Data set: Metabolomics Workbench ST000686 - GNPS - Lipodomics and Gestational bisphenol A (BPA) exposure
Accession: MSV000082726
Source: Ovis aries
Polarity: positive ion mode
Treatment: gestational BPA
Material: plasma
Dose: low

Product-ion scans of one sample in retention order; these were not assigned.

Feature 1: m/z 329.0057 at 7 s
strong (>30%): 98.984 174.991 252.996 329.005
medium (5-30%): 80.975 100.113 176.988 180.978 251.001 255.115
weak (<5%): 89.112 104.993 195.031 228.086 268.263 269.120 269.184 310.887

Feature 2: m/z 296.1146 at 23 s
strong (>30%): 114.894 116.891
medium (5-30%): 96.921 98.920 112.895 136.939 138.939 149.022 238.880 279.160
weak (<5%): 139.936 156.042 156.873 180.094 198.087 213.973 236.885 237.003

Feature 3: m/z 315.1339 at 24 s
strong (>30%): 114.894 150.976 274.931
medium (5-30%): 112.895 116.889 135.005 136.938 151.950 166.952 198.070 198.084 216.863 232.977 233.056 297.121
weak (<5%): 214.868 233.097 255.113

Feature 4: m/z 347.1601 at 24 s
strong (>30%): 166.950
medium (5-30%): 112.897 114.893 136.940 151.952 182.965 218.944 248.954 249.028 264.925 265.027 265.057 270.829 315.130 347.159
weak (<5%): 167.964 234.914 272.823

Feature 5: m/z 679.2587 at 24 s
strong (>30%): 136.939 138.939 218.942 234.917 292.875 300.945 316.920 318.919 482.925 483.927 498.899 580.903 581.905
medium (5-30%): 302.944 480.926 496.902 499.911 679.262

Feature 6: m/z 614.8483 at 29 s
strong (>30%): 136.940 176.874 178.870 234.915 236.913 318.921 332.894 336.886 352.886 358.853 416.897 456.835 472.886 514.869 516.877 554.810 554.849 614.853

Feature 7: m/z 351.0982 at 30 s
strong (>30%): 351.099
medium (5-30%): 112.894 186.997 252.920 268.999
weak (<5%): 81.041 96.928 104.993 136.940 173.085 193.995 268.828 269.116 291.078 291.196 333.164 333.190 333.255

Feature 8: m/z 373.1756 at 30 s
strong (>30%): 355.262 373.175
medium (5-30%): 176.874 290.906 291.077 291.097 291.126 357.218
weak (<5%): 159.114 199.146 213.166 227.152 239.177 241.087 274.902 275.103 285.103 319.241

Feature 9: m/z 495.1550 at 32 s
strong (>30%): 397.175 413.155 435.154 437.190 495.155
medium (5-30%): 136.940 176.878 256.212 302.217 336.917 337.150 352.880 354.856 375.187 396.891 397.141 397.195 435.049

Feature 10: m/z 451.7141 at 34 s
strong (>30%): 332.142 369.860 394.164 395.103 434.229 435.166
medium (5-30%): 88.118 114.897 134.069 136.942 239.145 322.260 339.265 354.209 392.085 392.156 396.110 435.367

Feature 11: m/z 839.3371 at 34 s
strong (>30%): 453.167
medium (5-30%): 425.136 839.340

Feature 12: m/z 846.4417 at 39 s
strong (>30%): 415.211 432.238
medium (5-30%): 119.085 281.138 846.443
weak (<5%): 135.080 295.117 397.199

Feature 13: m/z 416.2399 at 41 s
strong (>30%): 119.085 120.089
weak (<5%): 91.055 115.054 117.069 118.073 133.064 134.068 135.080 136.083 282.141 296.121 398.204

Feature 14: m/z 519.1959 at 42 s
strong (>30%): 437.192
medium (5-30%): 519.194
weak (<5%): 459.173

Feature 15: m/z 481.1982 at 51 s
strong (>30%): 421.219 481.194
medium (5-30%): 195.042 287.147 421.131 425.113
weak (<5%): 153.073 175.019 189.030 309.198 347.137 361.206 421.167 421.176 437.192 439.130 439.242 463.198

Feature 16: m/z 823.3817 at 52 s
strong (>30%): 409.175 437.194 823.379
medium (5-30%): 438.197 453.166 455.171
weak (<5%): 407.181 408.185 409.212 409.258 439.199 454.173 763.336

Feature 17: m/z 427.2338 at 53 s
strong (>30%): 427.235
medium (5-30%): 59.063 119.084 409.301 410.318
weak (<5%): 133.082 169.099 183.114 265.143 283.178 325.275 344.979 345.237 363.327 367.179 395.229 409.240 409.334

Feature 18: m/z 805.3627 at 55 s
strong (>30%): 437.194 805.372
medium (5-30%): 391.166 391.185 407.182 421.196
weak (<5%): 301.142 437.156

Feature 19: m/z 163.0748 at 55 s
strong (>30%): 77.040 105.034 163.075
medium (5-30%): 51.026 53.041
weak (<5%): 50.018 79.057 91.055 95.050

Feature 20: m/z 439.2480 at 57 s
strong (>30%): 119.086 261.112 439.247
medium (5-30%): 133.065 263.125 305.179 368.300 386.316 421.252
weak (<5%): 88.114 111.043 113.061 239.148 351.199 379.317 407.253 421.272 421.312

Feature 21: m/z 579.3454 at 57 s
strong (>30%): 579.350
medium (5-30%): 301.142
weak (<5%): 175.137 421.170 421.191 437.190 475.145 519.155 519.199 519.285 519.296 537.204 561.270 577.477

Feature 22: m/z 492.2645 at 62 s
strong (>30%): 88.076 88.114 184.072 363.176 419.235 475.301 492.267
medium (5-30%): 59.063 251.046 307.112 380.171 439.314
weak (<5%): 119.086 163.017 457.337

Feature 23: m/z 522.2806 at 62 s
strong (>30%): 393.088 444.253 449.149 462.261 505.222 522.285
medium (5-30%): 88.078 105.069 119.048 119.088 264.140 278.151 317.181 398.251 408.231 426.243
weak (<5%): 266.153 467.159

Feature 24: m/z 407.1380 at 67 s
strong (>30%): 407.140
medium (5-30%): 347.151
weak (<5%): 175.016 195.120 347.109 347.293 351.097 365.159 390.253

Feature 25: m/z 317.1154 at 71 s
strong (>30%): 317.115
medium (5-30%): 256.964 274.974 282.250 300.261
weak (<5%): 95.095 98.974 109.102 110.107 196.953 236.246 246.236 253.240 264.238 281.243 282.214 282.243 299.272

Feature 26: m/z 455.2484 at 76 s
strong (>30%): 119.085 366.323 384.333 455.250
medium (5-30%): 59.062 89.061 133.088 256.214 284.177 284.248 297.185 365.320 395.158 402.344 420.361 438.353
weak (<5%): 228.232 402.359

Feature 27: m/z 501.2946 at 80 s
strong (>30%): 59.062 501.295
weak (<5%): 59.089 100.114 104.109 184.076 419.179 458.222 459.175

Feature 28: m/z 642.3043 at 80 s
strong (>30%): 582.289 642.308
medium (5-30%): 343.193 526.260
weak (<5%): 104.107 162.946 184.074 296.058 463.184 467.191 479.194 507.240 523.218 539.178 566.329 584.299 625.228 625.286

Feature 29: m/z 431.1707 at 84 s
strong (>30%): 431.173
medium (5-30%): 223.051 243.018 251.186 375.111 386.304
weak (<5%): 147.119 271.205 273.180 279.123 292.149 311.203 311.243 319.049 320.200 329.255 335.185 371.128

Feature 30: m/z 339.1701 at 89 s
strong (>30%): 133.064 189.126 339.170
medium (5-30%): 145.100 227.083 256.963 279.233 283.146 307.226 321.278
weak (<5%): 135.117 171.025 261.221 273.178 274.976 279.158 307.267 321.245

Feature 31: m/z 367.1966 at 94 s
strong (>30%): 367.195
medium (5-30%): 88.114
weak (<5%): 88.078 89.061 89.081 89.115 97.969 98.976 121.099 133.033 192.043 219.072 231.069 249.082 265.175 307.223 335.260 349.276

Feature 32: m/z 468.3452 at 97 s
strong (>30%): 283.175
medium (5-30%): 89.060 133.086 177.111 451.362 468.349
weak (<5%): 104.107 195.122 221.138 239.148 282.275

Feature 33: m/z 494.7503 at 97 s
strong (>30%): 327.202 375.182 435.190
medium (5-30%): 88.116 165.030 229.006 287.193 393.192 395.220 435.164 477.392
weak (<5%): 125.000 184.068

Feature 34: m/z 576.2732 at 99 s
strong (>30%): 459.248 518.322
medium (5-30%): 229.000 435.172 477.216
weak (<5%): 104.107 146.980 313.274 387.288 477.242 517.300

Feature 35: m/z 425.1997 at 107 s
strong (>30%): 133.086 239.150 240.153 408.340 425.199
medium (5-30%): 89.060 134.090 177.112 195.123
weak (<5%): 90.065 135.080 151.094 152.100 155.015 178.115 305.214 343.198 407.342

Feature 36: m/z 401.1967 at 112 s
strong (>30%): 401.197
medium (5-30%): 281.180 299.188 319.195 341.186 343.196
weak (<5%): 85.030 341.093 359.186 360.220

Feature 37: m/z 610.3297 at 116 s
strong (>30%): 610.326
medium (5-30%): 104.106 447.244 551.252
weak (<5%): 86.096 184.069 266.998 332.195 355.071 469.301 523.352 528.371 550.341

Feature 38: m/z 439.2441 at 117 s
strong (>30%): 319.195
medium (5-30%): 337.205 379.214 439.250
weak (<5%): 133.064 135.080 159.116 199.107 207.102 240.151 305.175 379.253 397.230

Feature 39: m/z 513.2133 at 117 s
strong (>30%): 457.151 513.214
weak (<5%): 184.074 185.077 186.078 250.983 393.179 453.137 495.352

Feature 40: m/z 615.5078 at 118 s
strong (>30%): 133.086 415.254 416.258
medium (5-30%): 89.061 134.089 177.112 178.116 221.138 598.460
weak (<5%): 90.064 222.142 265.164 327.202 328.206 371.227 372.232 533.339 613.509

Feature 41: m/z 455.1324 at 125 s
strong (>30%): 455.136
medium (5-30%): 348.721
weak (<5%): 89.059 101.120 133.086 177.112 199.121 212.238 221.145 309.188 340.210 367.219 415.250 446.829

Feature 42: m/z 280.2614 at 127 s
strong (>30%): 149.023 150.026
medium (5-30%): 121.029 122.032 205.085 206.089
weak (<5%): 57.073 65.042 93.036 98.976 151.028 159.033 245.226 280.264

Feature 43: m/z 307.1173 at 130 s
strong (>30%): 133.065 307.116
medium (5-30%): 197.096 261.130
weak (<5%): 55.056 83.051 93.035 99.048 105.071 111.044 123.079 135.079 149.130 151.073 159.115 167.138 185.094 261.111

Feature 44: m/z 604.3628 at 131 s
strong (>30%): 604.362
medium (5-30%): 74.097 119.085 487.281 546.352
weak (<5%): 86.098 117.070 133.065 146.982 161.131 219.179 341.305 368.160 397.211 441.324 531.278 531.390

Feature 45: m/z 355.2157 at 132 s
strong (>30%): 295.194 313.205
medium (5-30%): 355.215
weak (<5%): 296.197 331.215

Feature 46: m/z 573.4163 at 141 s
strong (>30%): 184.074 453.185 573.413
medium (5-30%): 471.191 543.345 556.263
weak (<5%): 104.106 124.997 146.981 240.096 261.046 279.045 301.135 487.275 513.237 532.183 546.359 555.451

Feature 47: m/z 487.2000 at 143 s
strong (>30%): 487.200
medium (5-30%): 219.054 307.230 353.126
weak (<5%): 146.982 146.994 157.061 275.138 321.209 341.306 367.249 427.219

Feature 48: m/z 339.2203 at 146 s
strong (>30%): 321.211 339.220
medium (5-30%): 307.261 321.266
weak (<5%): 81.071 95.086 114.965 121.101 147.120 179.142 185.008 279.234 321.301 322.211

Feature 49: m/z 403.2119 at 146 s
strong (>30%): 321.209 403.213
medium (5-30%): 339.221 343.201
weak (<5%): 284.268 320.174 329.157 362.235 368.327

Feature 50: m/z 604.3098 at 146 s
strong (>30%): 487.278 546.352 604.312
medium (5-30%): 321.210 322.212 339.220 501.377
weak (<5%): 104.107 146.980 262.048 340.225 341.308 544.584

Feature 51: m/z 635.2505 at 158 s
strong (>30%): 337.026 393.089 553.255 579.221
medium (5-30%): 184.073 469.123 525.189 617.488

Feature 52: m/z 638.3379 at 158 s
strong (>30%): 526.185 582.247
medium (5-30%): 337.025 338.029 393.088 394.091 470.123 525.182 581.244
weak (<5%): 147.117 239.047 469.119 580.377 636.255

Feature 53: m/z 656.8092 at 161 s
strong (>30%): 581.243 584.252 637.306 639.312 640.315
medium (5-30%): 525.182 527.186 528.190 582.247 583.249 638.308 654.332 656.811
weak (<5%): 337.025 393.086 526.183 648.297 648.799

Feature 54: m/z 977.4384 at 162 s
strong (>30%): 659.287 977.438
medium (5-30%): 660.292
weak (<5%): 659.788

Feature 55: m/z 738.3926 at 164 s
strong (>30%): 100.114 102.129 637.304 659.288
medium (5-30%): 101.116 102.093 525.180 581.245 660.287
weak (<5%): 657.784

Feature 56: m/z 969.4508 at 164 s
strong (>30%): 659.288 969.452
medium (5-30%): 643.315 651.301 660.290 661.324
weak (<5%): 642.317 644.322 651.803 662.323 677.272 678.448 699.429 909.161 909.656 939.303 939.454 966.325

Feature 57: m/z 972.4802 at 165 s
strong (>30%): 637.306 654.333
medium (5-30%): 581.244 638.309 655.337 972.482
weak (<5%): 525.184 582.246

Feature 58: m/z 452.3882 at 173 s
strong (>30%): 239.149 435.368 452.394
medium (5-30%): 89.060 133.085 177.112 435.158
weak (<5%): 100.113 151.096 221.142 320.263 332.864 392.217 392.321 399.329 417.336 434.333 435.228

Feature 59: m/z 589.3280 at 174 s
strong (>30%): 59.062 589.329
weak (<5%): 309.201

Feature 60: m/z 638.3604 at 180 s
strong (>30%): 582.244 638.358
medium (5-30%): 100.112 393.084 394.091 525.187 526.182 539.254 581.240
weak (<5%): 159.081 337.025 338.028 414.057 469.117 470.124 483.198 578.186 621.377

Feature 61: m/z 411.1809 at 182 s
strong (>30%): 133.065 411.182
medium (5-30%): 135.080 277.105 329.241 379.322 393.339
weak (<5%): 59.062 107.087 109.104 151.149 159.112 184.075 213.092 215.110 347.296 351.288 361.315

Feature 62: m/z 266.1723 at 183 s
strong (>30%): 149.023 150.026 266.173
medium (5-30%): 122.033 153.138
weak (<5%): 95.090 124.119 128.958 147.077 164.954 165.002 181.012 192.960 207.110

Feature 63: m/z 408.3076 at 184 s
strong (>30%): 221.175 250.178 266.173 391.339 408.311
medium (5-30%): 81.019 149.023 164.107 178.120 195.124 206.151 220.166 222.183 236.156 362.303 406.296
weak (<5%): 94.027 150.091

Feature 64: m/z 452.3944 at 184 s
strong (>30%): 239.149 435.366 452.388
medium (5-30%): 89.058 133.085 151.093 177.112 195.125 229.003 435.170 435.382
weak (<5%): 71.087 100.115 155.076 163.133 165.031 337.274 434.334

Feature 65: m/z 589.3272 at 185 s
strong (>30%): 59.063 589.330
medium (5-30%): 309.204
weak (<5%): 303.229 531.273 553.265

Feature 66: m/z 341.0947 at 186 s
strong (>30%): 323.224 341.094
medium (5-30%): 85.065 152.063 153.069 185.100 229.042 281.248 291.237 291.270 301.136
weak (<5%): 55.057 81.072 83.087 91.056 123.117 165.068 309.259

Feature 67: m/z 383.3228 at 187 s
strong (>30%): 323.225
medium (5-30%): 301.139 341.236 383.324
weak (<5%): 324.231 351.288 359.246

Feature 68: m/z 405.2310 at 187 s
strong (>30%): 323.225 405.228
medium (5-30%): 341.236
weak (<5%): 184.075 195.126 279.177 285.938 326.881 327.292 345.219 347.219 363.219 364.254 373.280 373.337 387.048 387.229 387.326

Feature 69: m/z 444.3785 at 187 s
strong (>30%): 324.229
medium (5-30%): 310.213 323.225 341.235 342.240 384.250
weak (<5%): 59.062 309.208 328.224 360.251 377.345 383.246 383.287 384.283 395.316 402.262 444.381

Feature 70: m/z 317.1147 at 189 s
strong (>30%): 317.113
medium (5-30%): 146.104 196.983 259.168 282.251 299.292 299.935
weak (<5%): 109.101

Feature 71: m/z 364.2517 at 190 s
strong (>30%): 323.226 329.297 341.238 347.306
medium (5-30%): 255.261 364.257
weak (<5%): 57.076 71.085 123.121 203.052 237.252 253.252 254.259 273.272 327.293 328.295 329.253 359.249

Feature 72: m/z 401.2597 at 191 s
strong (>30%): 323.223 341.092 341.238 383.281 401.263
medium (5-30%): 183.082 229.038 312.296 361.206 364.863 366.306 383.331
weak (<5%): 59.059

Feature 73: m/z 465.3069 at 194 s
strong (>30%): 405.229
medium (5-30%): 323.226 341.237 423.241
weak (<5%): 359.251 383.259 383.287 403.932 405.289 405.330 423.267 430.267 433.332

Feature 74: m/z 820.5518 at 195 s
strong (>30%): 802.539 820.552
medium (5-30%): 184.073
weak (<5%): 637.446 637.471 637.505 672.434 761.443 761.474 817.917 817.978
